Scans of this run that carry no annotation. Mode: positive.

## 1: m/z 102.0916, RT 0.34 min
58.069 15
60.044 100
60.080 79

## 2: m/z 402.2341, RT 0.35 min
96.919 8
120.967 4
136.941 45
138.940 91
139.916 28
139.942 21
156.042 39
219.936 12
219.951 9
220.939 71
221.956 24
236.923 37
301.949 7
302.939 14
303.920 14
303.941 100
319.896 21
319.920 85

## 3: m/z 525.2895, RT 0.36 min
112.895 32
114.895 100
180.963 45
262.762 12
262.922 12
270.822 74
292.879 64
345.047 55
360.969 85
426.774 46
442.749 31
442.906 79
465.001 32

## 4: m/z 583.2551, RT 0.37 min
114.894 4
136.939 5
138.938 9
140.938 5
218.942 5
220.941 18
222.984 4
223.023 2
236.912 3
288.800 2
297.123 11
299.132 4
302.939 7
304.951 2
305.053 3
310.838 3
310.854 3
318.928 9
320.913 16
342.944 2
386.994 2
387.102 4
402.913 3
482.926 5
484.757 16
484.926 7
522.922 3
583.258 100

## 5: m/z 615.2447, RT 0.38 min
136.937 29
138.942 34
176.876 6
218.942 7
220.941 18
234.915 29
236.916 70
238.914 27
292.880 7
294.870 14
315.134 9
316.921 34
318.917 94
320.898 14
320.917 19
332.896 20
334.889 61
336.891 57
416.895 71
418.892 34
435.046 10
450.816 15
514.872 41
514.894 27
516.871 100
516.992 16
532.845 14
615.243 15

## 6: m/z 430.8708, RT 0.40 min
136.940 41
234.918 76
332.896 100
430.873 39

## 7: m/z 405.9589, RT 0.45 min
106.073 10
268.124 12
346.019 14
388.165 15
388.186 87
389.191 10
405.955 100

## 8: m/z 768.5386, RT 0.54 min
376.260 100
393.287 50
751.513 11
768.534 20

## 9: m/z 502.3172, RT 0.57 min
88.078 5
88.113 19
119.086 6
415.209 14
415.229 3
502.318 100

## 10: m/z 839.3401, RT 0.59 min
425.139 29
453.165 83
463.366 100
464.366 72
839.337 19

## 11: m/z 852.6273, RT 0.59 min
376.263 4
377.266 5
437.192 4
475.364 15
476.365 22
477.379 100
852.637 24

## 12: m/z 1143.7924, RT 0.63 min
376.259 67
393.285 96
751.510 32
768.538 100
1143.788 23

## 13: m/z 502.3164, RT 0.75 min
88.080 3
88.113 25
119.085 4
281.244 3
291.243 2
297.231 5
415.203 10
415.226 2
441.963 9
449.363 6
467.369 8
502.310 100

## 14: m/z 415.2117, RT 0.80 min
119.086 36
256.963 8
354.901 7
354.937 14
415.207 100

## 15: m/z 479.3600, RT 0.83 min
88.112 10
88.122 2
358.949 6
477.830 13
479.365 100

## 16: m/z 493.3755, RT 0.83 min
102.121 4
102.130 13
493.376 100

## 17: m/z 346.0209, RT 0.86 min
98.991 5
174.990 11
196.036 2
214.058 22
252.996 13
302.026 19
328.999 17
346.025 100

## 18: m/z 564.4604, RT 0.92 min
59.064 9
505.250 100

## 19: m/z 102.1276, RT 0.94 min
60.048 45
60.085 16
102.130 100

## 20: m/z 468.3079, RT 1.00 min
104.106 6
184.072 23
283.173 3
450.300 13
468.306 100

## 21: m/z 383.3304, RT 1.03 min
180.978 5
301.141 59
323.002 100
325.282 29

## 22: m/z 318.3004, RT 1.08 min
256.261 33
257.967 31
318.299 100

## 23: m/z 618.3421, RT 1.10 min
377.058 9
455.089 8
483.133 13
500.168 11
502.277 5
523.148 11
573.176 12
601.206 100

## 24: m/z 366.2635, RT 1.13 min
88.114 100
279.095 17
366.260 52

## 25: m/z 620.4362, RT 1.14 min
277.209 1
321.247 2
560.293 9
603.403 16
603.423 2
620.430 100

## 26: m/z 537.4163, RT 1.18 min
265.218 21
501.406 64
519.407 39
537.419 100

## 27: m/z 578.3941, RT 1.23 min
184.072 14
520.342 100
578.392 17

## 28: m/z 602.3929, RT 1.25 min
184.075 7
544.339 100

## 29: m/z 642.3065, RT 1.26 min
104.109 3
296.069 3
343.190 12
582.277 5
582.300 13
642.307 100

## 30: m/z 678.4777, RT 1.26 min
291.228 6
559.169 6
617.164 6
618.155 8
618.185 52
618.222 5
618.281 6
618.305 8
618.326 3
661.463 14
678.480 100

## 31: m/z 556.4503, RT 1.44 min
184.074 5
371.229 10
379.284 5
391.355 7
498.345 20
503.413 25
521.422 100
539.430 50
556.449 72

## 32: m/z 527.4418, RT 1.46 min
59.065 7
184.077 3
527.442 100

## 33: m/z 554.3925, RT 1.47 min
184.073 17
478.326 4
496.340 100
554.394 22

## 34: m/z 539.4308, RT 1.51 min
223.180 6
391.348 15
468.405 18
503.397 11
503.415 22
504.419 11
521.423 100
522.412 13
539.429 10

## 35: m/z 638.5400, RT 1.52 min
100.112 8
184.073 30
459.233 13
478.261 46
496.340 100
518.316 8
534.289 79
534.324 7
578.329 7
578.375 19
595.190 7
638.537 53

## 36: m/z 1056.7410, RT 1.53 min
459.250 9
518.324 100
1056.743 83

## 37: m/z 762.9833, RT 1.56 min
104.106 4
515.317 11
762.982 100

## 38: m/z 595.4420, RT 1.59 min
104.108 9
162.946 6
184.072 5
432.184 11
476.220 6
478.259 6
478.341 6
479.272 15
496.340 100
535.293 23

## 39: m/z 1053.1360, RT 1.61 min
459.235 9
518.296 14
518.323 59
1022.128 38
1053.122 100

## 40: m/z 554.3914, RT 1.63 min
184.074 10
478.330 6
496.341 100
554.396 19

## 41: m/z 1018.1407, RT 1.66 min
184.074 31
478.325 10
478.339 14
496.344 77
497.348 9
504.346 13
519.321 13
522.357 100
625.458 5
1018.132 91

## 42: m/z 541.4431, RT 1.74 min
104.107 49
184.072 20
281.244 30
321.211 32
339.286 25
457.201 10
504.346 71
505.410 14
505.433 31
506.435 34
511.780 20
523.429 100
524.440 35

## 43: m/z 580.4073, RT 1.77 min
184.074 11
504.347 7
522.356 100
580.407 26

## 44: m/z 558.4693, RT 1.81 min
111.118 8
149.136 7
189.168 10
207.180 8
211.167 5
225.186 19
245.234 8
261.206 26
263.238 46
281.251 100
299.263 50
317.273 95
499.217 8
505.431 12
522.343 4
523.431 97
541.442 41
541.458 7

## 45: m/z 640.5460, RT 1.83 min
83.087 13
100.115 100
355.219 40
356.219 27
579.415 17
580.331 69
580.386 86

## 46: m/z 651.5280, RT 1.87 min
59.063 4
651.532 100

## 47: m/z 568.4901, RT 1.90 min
184.074 10
492.341 4
510.357 100

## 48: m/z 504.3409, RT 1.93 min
445.270 100
504.345 78

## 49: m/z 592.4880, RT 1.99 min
104.106 13
277.223 6
279.233 14
405.327 7
473.245 19
473.277 11
476.288 40
476.307 7
532.312 20
532.339 60
557.455 100
574.453 4

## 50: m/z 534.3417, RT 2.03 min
104.108 9
413.964 3
475.268 32
534.344 100

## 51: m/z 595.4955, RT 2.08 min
100.111 5
184.072 12
393.381 11
405.360 29
405.373 4
431.325 9
453.191 18
475.310 11
496.323 9
535.185 100
535.232 5
535.289 11
535.312 11
535.320 33
535.370 10
559.460 23
559.483 21
560.468 5
577.418 10
577.473 26
577.509 22
595.493 84

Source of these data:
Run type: pooled QC
Method: positive mode
Project: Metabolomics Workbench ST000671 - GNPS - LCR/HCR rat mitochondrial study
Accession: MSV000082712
